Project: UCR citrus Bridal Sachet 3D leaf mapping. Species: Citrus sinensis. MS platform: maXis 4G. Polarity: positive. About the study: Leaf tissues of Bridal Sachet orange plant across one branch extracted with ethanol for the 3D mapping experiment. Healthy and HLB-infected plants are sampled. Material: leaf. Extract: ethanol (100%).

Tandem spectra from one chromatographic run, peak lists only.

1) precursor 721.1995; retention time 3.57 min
575.2080,6|557.2221,7|503.2673,6|385.6523,6|316.0547,14|255.1109,6|208.0907,6|208.0636,17|207.0636,100|182.0440,7|181.1119,6|175.0394,20|175.0228,14|159.0797,7|153.1026,6|153.0189,7|112.0742,6|111.0828,7

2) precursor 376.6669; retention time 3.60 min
376.6658,100|362.6617,7|356.6764,8|355.1540,13|354.6592,26|345.6751,7|330.6734,7|310.1164,8|303.1408,8|293.0979,5|273.0490,6|251.1825,5|247.1191,6|245.0874,6|214.0813,5|144.0070,6|122.0380,5|97.0980,5

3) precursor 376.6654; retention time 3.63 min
376.6645,100|374.1777,7|345.0674,10|333.9488,11|320.3978,9|303.1853,12|273.1205,10|258.9444,8|247.1529,8|238.0612,7|231.1092,11|215.0607,8|205.0207,7|199.0456,12|189.0936,9|160.0456,9|123.1138,8|109.1102,11

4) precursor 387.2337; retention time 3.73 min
387.2323,100|385.2205,2|377.0811,2|369.2823,4|368.0805,2|313.1452,1|305.0921,1|303.1418,2|280.9563,1|279.0392,1|265.0422,1|246.9686,2|235.1720,1|234.1715,1|186.9712,1|181.0478,1|177.0565,5|133.0876,2

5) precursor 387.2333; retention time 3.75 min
387.2337,100|385.2747,2|385.2431,2|373.1969,1|368.2604,1|351.0076,1|339.0435,1|327.1699,2|322.0166,1|269.1329,2|252.0795,2|237.1702,2|207.1401,1|173.0612,1|147.0490,2|144.0862,1|140.0787,2|131.0036,1

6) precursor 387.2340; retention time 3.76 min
387.2325,100|376.0987,2|371.2393,2|368.6544,3|368.2758,2|343.1823,2|337.0728,2|321.1552,2|313.1877,2|301.0836,2|269.1305,2|225.1029,2|200.0040,2|177.0560,2|151.0435,2|145.0248,2|134.0352,3|117.0884,3

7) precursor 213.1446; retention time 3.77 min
213.1468,100|195.1309,4|172.9647,6|151.1464,10|135.0998,4|89.0584,9|84.9614,5

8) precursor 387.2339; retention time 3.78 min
387.2338,100|385.2854,6|385.2456,4|376.0847,6|371.1577,4|340.1128,6|329.1914,5|300.1291,4|284.1851,4|273.0490,6|242.0589,5|230.9772,6|229.1329,4|209.0713,7|167.1001,5|165.1246,3|127.0377,3|109.0478,6

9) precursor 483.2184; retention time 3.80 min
483.2188,100|481.2598,8|442.1580,8|366.9826,8|337.0589,8|311.1552,8|236.1747,8|233.1477,8|232.0598,7|225.0495,7|220.1759,7|211.1302,7|199.1256,8|169.1169,8|149.0136,9|127.0371,8|109.1024,8|107.0813,8

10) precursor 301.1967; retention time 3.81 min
301.1974,100|281.2160,5|265.1010,2|251.9029,4|247.0837,3|246.2205,2|244.8114,3|242.1425,3|224.9212,3|210.1369,4|202.9191,3|189.0853,2|102.0901,4

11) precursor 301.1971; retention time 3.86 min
301.1985,100|247.1527,12|235.8163,16|221.0777,5|213.0495,6|212.9510,7|207.0200,4|205.1925,11|201.1580,5|179.1010,9|147.0430,11|145.0963,10

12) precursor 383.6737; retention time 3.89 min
383.6741,100|375.1723,8|374.6696,13|369.6826,3|368.6660,7|361.6685,3|361.1760,4|360.6748,8|354.6784,5|346.6530,3|313.1249,3|298.1234,3|288.1481,3|282.1394,3|257.3094,3|239.1152,3|237.1285,3|174.0546,3

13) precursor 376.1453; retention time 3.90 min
376.1451,100|374.1541,8|283.1139,8|263.0759,10|230.1680,6|224.0719,8|223.0880,9|220.0900,8|202.1206,8|179.0703,11|174.1525,7|166.1017,6|156.0379,10|138.0381,8|130.0677,10|120.0747,6|86.0984,6|79.0544,8

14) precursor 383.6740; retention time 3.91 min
383.6733,100|375.1676,3|374.6655,12|370.1790,3|369.6640,3|368.6723,7|361.1607,7|360.6725,4|337.1530,4|313.1347,4|298.1336,3|280.7858,2|269.1349,4|254.0627,3|251.0955,2|238.0631,3|157.0453,3|130.0667,6

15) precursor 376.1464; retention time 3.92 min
376.1447,100|374.1536,3|362.1498,3|362.1114,3|326.1707,3|298.1100,3|271.1192,3|269.0921,5|250.0827,3|241.0908,5|232.0829,3|218.0864,3|208.0881,3|197.0614,6|156.0343,3|143.0728,3|130.0634,13|125.0978,3

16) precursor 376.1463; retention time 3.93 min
376.1440,100|374.1642,5|351.0090,5|338.1287,7|329.1152,5|314.1190,6|297.0869,5|286.0804,6|275.0394,6|269.1042,8|243.0712,6|230.0721,6|216.0777,9|204.0064,6|131.0688,6|130.0632,36|117.0694,7|74.9794,7

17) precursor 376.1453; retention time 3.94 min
376.1462,100|374.1589,7|368.1608,3|336.8751,5|327.9632,3|288.1014,3|286.9327,3|268.0927,3|264.9249,4|229.0702,4|224.0742,3|212.0403,3|200.0965,4|149.1077,3|147.0472,3|142.0833,3|130.0642,11|89.0534,3

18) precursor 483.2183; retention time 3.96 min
483.2213,100|481.2516,13|472.1955,10|453.7230,9|387.8022,9|384.1724,9|362.1538,16|290.1125,9|256.0368,9|249.1745,12|241.0093,11|227.1803,12|217.1961,11|217.1487,12|181.1159,9|179.0893,9|149.0845,18|95.0857,13

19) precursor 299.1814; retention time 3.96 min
299.1805,100|283.1661,4|271.0060,6|228.9977,7|227.0232,5|216.1254,6|149.1014,6

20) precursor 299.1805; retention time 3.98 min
299.1808,100|292.1297,10|281.1638,12|259.0042,7|258.0648,6|239.8984,5|238.2038,7|207.1349,5|197.1510,5|162.1148,9|139.0731,6|138.0598,7|84.0797,8

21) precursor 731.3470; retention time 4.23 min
731.3450,100|728.3810,5|724.2639,4|619.2424,4|570.2972,4|569.2906,12|393.1327,4|373.1482,7|363.1026,4|298.0193,4|292.8743,4|288.0793,5|275.1980,6|270.1750,6|209.0540,4|207.0626,7|185.0434,4|156.0347,4

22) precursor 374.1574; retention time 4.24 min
374.1544,100|334.1224,24|333.1240,32|329.0735,27|325.1232,50|325.0786,24|295.1546,24|293.1398,67|252.0906,24|250.0925,34|212.0603,25|211.0570,33|182.0616,24|181.0449,30|165.1234,27|149.0107,24|113.0585,22|105.0536,21

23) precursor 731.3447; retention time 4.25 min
731.3476,100|729.2763,6|728.4052,6|618.2992,5|610.8981,7|570.2906,5|569.2844,10|478.0298,5|457.2086,5|420.1313,6|383.1351,6|326.9946,6|245.0865,5|222.9877,6|207.0624,6|191.0591,6|146.0895,5|99.0139,6

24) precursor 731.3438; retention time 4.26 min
731.3464,100|729.3560,9|728.3199,9|626.0916,8|519.2634,8|447.2490,9|397.9960,7|370.1389,9|367.2378,8|273.1423,7|259.0781,7|231.1597,11|221.0754,9|219.0107,7|199.1465,9|177.9990,7|173.0583,7|116.0804,10

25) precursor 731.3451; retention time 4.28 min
731.3461,100|714.3782,3|633.2662,4|619.2599,3|569.2936,7|487.2095,3|469.6713,3|389.1619,3|348.1036,3|320.0350,3|283.0359,3|275.1309,3|261.0253,4|221.0639,3|185.0424,5|173.0930,3|109.0341,3|95.0843,5

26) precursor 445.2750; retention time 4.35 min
445.2756,100|443.2668,12|442.2706,2|426.3154,2|366.1200,2|305.0914,2|260.9634,2|248.8351,2|246.9824,2|235.9575,2|233.1726,4|192.8792,2|189.0159,2|175.1293,3|137.0963,2|126.0578,2|117.0933,2|99.0484,2

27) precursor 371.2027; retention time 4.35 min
371.2037,100|369.1336,4|368.6573,12|365.1087,4|356.8584,6|329.1909,8|324.9194,6|296.9839,7|285.1061,5|271.0651,9|237.1390,10|237.0342,6|231.0157,5|190.9529,7|177.0038,5|123.0787,6|115.0536,10

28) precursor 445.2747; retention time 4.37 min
445.2767,100|443.2534,4|443.1998,2|437.1003,2|429.9970,1|426.3104,2|425.3100,2|359.1758,2|321.0419,2|301.1334,1|300.0794,2|293.9677,1|278.2849,2|276.0093,2|243.0465,1|209.1149,2|195.1484,2|175.1324,1

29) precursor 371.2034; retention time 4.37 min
371.2035,100|369.2244,7|355.1682,10|342.0742,6|338.0126,11|311.1526,11|301.1416,7|277.1021,7|265.1027,7|247.9743,10|247.1614,8|212.0734,10|211.1058,6|207.0994,9|207.0620,6|185.0734,8|150.0118,7|77.0065,7

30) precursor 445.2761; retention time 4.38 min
445.2754,100|443.3252,2|443.2598,4|425.3060,2|371.1638,1|342.6514,1|300.8551,1|278.1154,1|263.1498,2|225.0354,1|215.1425,1|215.0695,1|177.9119,1|171.0849,2|127.1083,2|123.1161,1|93.0677,1|85.0167,2

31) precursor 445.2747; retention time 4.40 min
445.2756,100|443.2924,2|431.2471,1|425.3278,3|425.2135,2|400.0770,2|399.8123,2|394.1725,2|381.1135,1|338.9417,2|330.0687,2|302.9635,1|298.1113,2|296.0650,2|283.1636,1|283.0401,2|199.1248,2|117.0897,2

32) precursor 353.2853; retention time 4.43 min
315.1637,7|303.0559,6|214.9157,6|208.9774,9|203.1094,8|201.0700,8|179.1539,6|178.1543,6|177.1469,28|177.0112,7|147.1329,6|145.0462,8|130.9818,6|121.0809,19|107.0861,7|104.0792,9|103.0755,34|85.0643,100

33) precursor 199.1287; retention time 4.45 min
199.1258,12|192.7915,3|181.1682,7|181.1234,8|176.0179,7|174.9925,6|167.9701,5|146.9587,7|139.0723,39|125.0968,7|111.0407,6|81.0304,100

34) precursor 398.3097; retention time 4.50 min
396.1044,38|382.2777,11|381.2831,95|353.1114,12|318.1039,11|309.0023,13|305.1311,12|285.1023,14|267.1872,15|253.1345,12|233.1704,35|224.0979,11|222.1537,11|208.1572,10|177.0557,15|175.1294,85|129.0708,10|117.0904,100

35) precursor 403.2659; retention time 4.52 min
403.2639,100|401.2509,13|380.1715,3|380.1080,3|374.9792,3|373.9012,2|372.1008,2|364.9849,3|352.2111,3|305.1259,2|234.1786,2|226.9557,2|219.0976,2|175.0724,2|156.1010,3|123.1119,2|105.0098,2|99.0223,3

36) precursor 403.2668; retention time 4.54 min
403.2659,100|401.2441,13|398.9478,2|361.0854,2|313.0621,2|311.1466,5|301.1745,3|264.9593,3|249.1189,3|243.1596,4|226.8810,2|222.9445,4|201.0544,4|133.0981,4|118.0818,3|109.0941,4

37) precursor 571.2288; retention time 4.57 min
571.2253,100|569.2815,10|568.2786,4|325.1724,4|324.1759,9|323.1748,33|305.1656,6|183.1191,4|178.1268,5|177.1230,6|160.1189,5|159.1150,31|147.0526,6|131.0864,4|129.0657,5|127.0384,7|117.0677,15|109.0286,5

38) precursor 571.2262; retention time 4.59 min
571.2269,100|569.2961,12|526.5062,3|389.1593,3|371.1375,3|324.1789,4|323.1726,29|305.1562,4|228.9016,3|189.0448,3|177.1272,5|160.1182,7|159.1127,26|147.0525,6|118.0710,3|117.0682,9|115.0512,5|85.0277,2

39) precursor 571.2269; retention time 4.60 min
571.2260,100|569.2935,45|532.7866,3|532.0009,4|531.0762,3|527.0070,4|501.0608,3|477.0753,3|324.1824,7|323.1726,28|305.1676,3|221.1265,3|177.1260,3|159.1176,23|147.0511,6|146.1107,5|123.0260,3|117.0703,8

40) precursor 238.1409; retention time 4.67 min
238.1415,100|233.9838,5|219.1441,5|219.0876,5|214.9958,5|202.9891,6|195.0371,8|185.1368,7|179.1242,5|178.1211,24|148.0747,9|136.1104,14|107.0807,6

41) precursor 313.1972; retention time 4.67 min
313.1999,100|311.1882,11|297.1955,7|294.9500,4|235.0948,2|206.9776,4|203.1484,5|189.0417,5|149.0126,5|105.0328,4

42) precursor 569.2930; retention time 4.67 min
569.2926,100|567.2994,7|526.5110,8|514.5154,7|497.6706,6|452.0184,8|443.1233,7|407.1192,6|360.9613,9|351.2428,9|293.7964,6|270.1715,9|244.1602,6|185.0731,6|173.1161,6|169.0823,9|165.1281,7|140.0635,6

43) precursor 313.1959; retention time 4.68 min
313.1974,100|311.1736,4|295.1555,3|266.9039,2|256.8277,4|253.1219,3|252.9107,4|250.1626,3|246.9841,2|238.1372,3|227.1289,2|210.1391,5|205.0363,2|193.9177,3|186.9183,3|184.1038,3|149.0579,3|126.0533,3

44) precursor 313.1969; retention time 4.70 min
313.1988,100|311.2682,3|295.1799,3|290.9776,3|279.2198,3|226.2382,4|210.9828,2|183.0999,2|182.0930,2|169.0972,4|149.0585,4|145.0347,2|137.0983,3|123.1205,2|102.0910,3|101.0934,2|81.0335,3

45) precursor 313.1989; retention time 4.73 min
313.1976,100|300.0576,33|299.0592,14|283.0505,33|282.0542,36|272.8217,18|271.0602,21|265.1154,18|254.0485,55|226.0553,20|221.9578,15|221.1465,14|183.0952,12|162.1364,19|136.0146,30|135.1186,25|121.0995,16|97.0987,17

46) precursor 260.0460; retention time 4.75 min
260.0484,44|241.0213,11|228.0202,24|227.0387,47|226.0402,73|225.0399,100|224.0618,82|223.0625,59|210.9976,6|210.0088,16|209.0100,15|208.0332,10|207.0177,7|197.0074,6|195.0324,53|186.0256,39|167.0241,6|158.0212,8

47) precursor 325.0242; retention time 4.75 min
325.0265,19|318.0513,6|317.0179,19|316.0447,17|315.0395,100|298.0277,7|297.0329,40|281.0147,8|279.0209,7|262.9893,8|243.0067,6|225.0596,6|224.9899,8|209.1227,7|185.0173,9|150.9723,9|148.9971,15|130.9816,8

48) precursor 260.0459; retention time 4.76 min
260.0450,94|251.0415,8|242.9991,8|228.0232,8|227.0402,52|226.0406,73|225.0411,100|224.0619,80|223.0621,59|207.0292,8|196.0221,13|195.0303,51|190.9956,9|187.0248,13|186.0260,52|167.0552,18|167.0261,13|158.0239,9

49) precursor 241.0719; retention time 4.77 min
232.0293,2|227.0379,3|227.0163,4|226.0450,30|225.0406,100|224.9794,2|224.0622,14|223.0612,54|210.0394,2|210.0121,4|209.0116,6|208.0335,2|207.0289,14|194.9920,3|191.9941,2|190.9975,2|169.0332,2|133.0165,2

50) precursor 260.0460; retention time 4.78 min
260.0445,51|252.0275,6|242.9995,8|241.0222,9|228.0170,8|227.0392,37|226.0428,77|225.2591,6|225.0417,100|224.0605,70|223.0624,63|209.0064,8|195.0319,32|186.0236,14|185.0104,7|158.0234,12|134.9626,7|77.0269,6

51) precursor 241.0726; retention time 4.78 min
239.1435,6|229.0198,4|228.0306,4|227.0264,8|226.0399,29|225.0439,100|224.0627,26|223.1646,4|223.1156,6|223.0620,58|223.0370,6|221.0977,6|209.0142,30|207.0249,4|195.1207,4|190.9915,5|118.9323,5|94.0678,4

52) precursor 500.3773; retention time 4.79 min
500.3846,66|485.3576,13|484.3542,15|483.3540,100|407.2978,9|368.2817,18|349.3446,10|314.9818,9|291.2166,15|263.0556,25|263.0289,8|257.1900,13|233.1710,21|212.1261,8|201.0076,8|189.0846,9|175.1307,77|117.0897,47

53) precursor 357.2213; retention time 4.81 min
357.2219,100|355.6954,7|355.2056,5|355.1751,4|329.0573,14|324.1994,6|315.0361,6|309.1820,5|297.0250,5|287.2451,4|285.0509,4|262.0855,5|217.0773,4|211.0884,5|197.0075,5|188.9940,6|188.9274,7|149.0124,5

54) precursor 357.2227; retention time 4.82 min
357.2242,100|355.1523,16|355.0330,9|329.1035,7|329.0713,19|321.1684,8|313.0671,8|265.0075,8|227.1176,6|224.9929,8|197.0000,8|192.9872,11|163.0479,8|158.9407,6

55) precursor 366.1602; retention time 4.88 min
357.6527,36|357.1557,100|293.0567,15|275.2179,17|261.8939,11|245.1414,11|228.0558,11|217.0407,18|192.0378,19|189.0049,11|147.1132,12|129.0681,12|121.1030,22|119.0848,13|116.0771,12|115.0713,13|97.0260,11|81.0708,20

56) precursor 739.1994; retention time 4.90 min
507.0660,3|501.0004,2|443.1527,2|437.1425,4|396.1135,27|395.1094,100|380.0855,8|379.0767,4|367.1140,3|367.0673,3|366.1072,12|366.0567,3|365.2318,3|365.0997,45|365.0624,10|350.0779,3|137.0565,2|80.0552,3

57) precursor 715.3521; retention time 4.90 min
715.3532,100|713.3270,12|712.3693,13|695.4879,15|682.1063,12|565.0517,11|554.3074,16|517.8842,11|430.1216,12|394.8916,11|373.1410,18|367.0816,42|363.0896,16|345.0840,11|289.1742,11|276.1187,11|201.0252,12|152.1055,12

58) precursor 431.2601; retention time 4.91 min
431.2607,100|403.2129,9|346.1927,11|345.0757,10|343.0414,8|338.9143,8|318.9105,7|315.9909,14|310.9946,7|276.9509,10|233.0240,9|224.0654,16|187.0231,8|177.1100,7|173.1246,10|169.0999,15|159.0780,9|158.9982,8

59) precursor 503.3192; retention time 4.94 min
503.3145,100|501.2932,20|483.3788,6|464.3264,6|460.0064,5|394.1640,7|368.8922,5|352.9573,5|347.2278,5|343.1698,5|333.8885,5|315.0179,5|313.2028,7|294.1386,7|291.2128,7|263.0648,6|262.9480,6|117.0906,5

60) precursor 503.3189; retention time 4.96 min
503.3167,100|501.3863,3|501.3046,9|500.3177,2|432.9300,2|419.1663,2|408.0862,3|384.9688,2|373.1555,3|372.1738,2|369.6661,3|319.0920,4|313.1719,3|291.2057,2|288.0040,2|233.1655,2|149.0923,2|110.1035,3

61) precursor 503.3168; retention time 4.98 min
503.3187,100|501.2993,7|465.3162,3|402.9937,3|387.1809,5|380.1417,4|375.1465,3|367.1040,3|349.2546,5|311.0933,3|305.0265,4|293.8759,3|284.1828,3|277.0908,3|248.9574,3|239.1334,3|189.0856,3|119.0953,4

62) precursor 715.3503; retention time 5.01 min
715.3456,100|713.3461,11|703.8281,9|627.2916,9|615.2080,9|553.2944,15|464.8701,11|363.0472,10|353.2522,11|353.1050,15|347.0891,18|321.1737,8|250.1720,13|229.1346,12|221.0335,10|209.0040,9|193.0630,9|159.1033,14

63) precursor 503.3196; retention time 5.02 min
503.3166,100|501.3019,6|489.3554,6|483.5241,5|483.3531,8|478.5522,6|470.9955,5|460.1843,7|457.1471,5|448.2757,5|427.0142,7|413.1225,5|404.1768,5|371.2931,5|367.0962,5|288.1017,6|229.1442,7|190.0622,6

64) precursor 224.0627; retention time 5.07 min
224.0614,60|210.0185,25|209.0132,98|207.1734,19|207.1374,25|207.0337,50|188.0387,13|187.0728,17|182.9700,16|178.0591,13|177.0513,100|171.0040,17|170.9768,17|149.0228,98|145.1035,30|129.0675,13|100.9920,17|93.0680,18

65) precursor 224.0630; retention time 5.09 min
215.0159,7|212.8419,14|210.0139,10|209.0128,47|208.0300,14|207.1373,11|207.1155,13|207.0311,31|198.9896,10|193.1228,11|186.0563,8|184.9872,6|177.0543,80|169.0491,8|164.9807,6|151.0228,8|149.0219,100|99.0450,9

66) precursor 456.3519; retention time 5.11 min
456.3465,37|440.3216,16|439.3204,98|339.0006,18|303.0298,10|286.9375,11|266.0449,11|265.1963,9|265.0506,20|246.9651,9|234.1736,13|233.1807,33|176.1389,11|175.1290,39|173.1162,12|162.0136,9|117.0896,100|116.0569,12

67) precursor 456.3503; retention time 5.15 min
456.3517,100|440.3221,20|439.3257,44|407.3115,9|381.2909,10|345.1595,11|321.8682,10|265.1973,12|263.0504,26|233.1722,25|228.0411,11|224.9348,11|175.1315,45|159.1447,13|129.0909,16|127.1082,11|118.0904,21|117.0895,85

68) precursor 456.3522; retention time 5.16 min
456.3549,100|440.3350,46|439.3250,53|407.6908,16|382.2710,14|376.0865,18|362.2067,17|291.2249,16|285.1057,21|263.0594,23|233.1717,33|218.9689,13|199.0471,12|175.1321,65|131.0838,15|117.0884,59|115.0756,14|99.0782,14

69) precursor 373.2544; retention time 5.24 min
373.2565,100|371.2404,3|360.1060,4|360.0828,5|347.0574,3|345.0585,20|343.0740,3|330.0746,3|330.0360,8|327.0490,7|314.0793,4|271.0526,3|225.0900,3|223.0825,3|215.0128,3|197.0072,15|169.0102,4|164.9126,3

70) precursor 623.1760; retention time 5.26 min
623.1778,100|551.9554,14|480.2152,14|425.1175,35|416.0911,47|403.1385,13|401.0636,68|392.9571,16|379.0395,13|373.0416,12|372.0468,21|371.0544,14|337.9480,12|321.2578,12|320.2851,13|271.0080,13|257.1337,23|249.1416,14

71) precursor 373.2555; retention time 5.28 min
373.2544,100|371.2398,1|360.0822,3|346.0607,3|345.0591,12|342.0634,1|330.0316,2|327.0501,5|318.0711,1|302.0397,1|231.1644,1|230.0408,1|215.0200,2|198.0327,1|197.0090,2|175.0368,1|149.0698,1|149.0422,1

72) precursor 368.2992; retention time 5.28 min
366.1011,32|354.0749,8|352.2809,16|351.3214,10|351.2695,100|349.2368,21|337.2534,7|321.1107,10|319.9215,7|250.9543,10|234.1845,10|209.0955,8|177.1474,14|175.1287,47|159.1369,12|149.1005,10|117.0911,93|81.0649,6

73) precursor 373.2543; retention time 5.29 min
373.2534,100|371.2395,3|360.0843,2|346.0592,3|345.0573,15|344.1206,1|343.1161,2|342.0677,1|330.0393,2|329.0626,3|328.0524,3|327.0526,5|317.0613,2|259.0292,1|256.0350,1|215.0202,2|197.0040,4|149.0533,2

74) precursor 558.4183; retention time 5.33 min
547.3094,10|542.3876,14|541.3951,80|541.3408,13|387.1215,10|328.8721,10|326.2472,10|309.2403,16|292.2285,11|291.2174,14|251.1992,13|233.1739,42|179.1072,9|175.1304,40|175.0879,14|161.0989,9|117.0913,100|99.0803,11
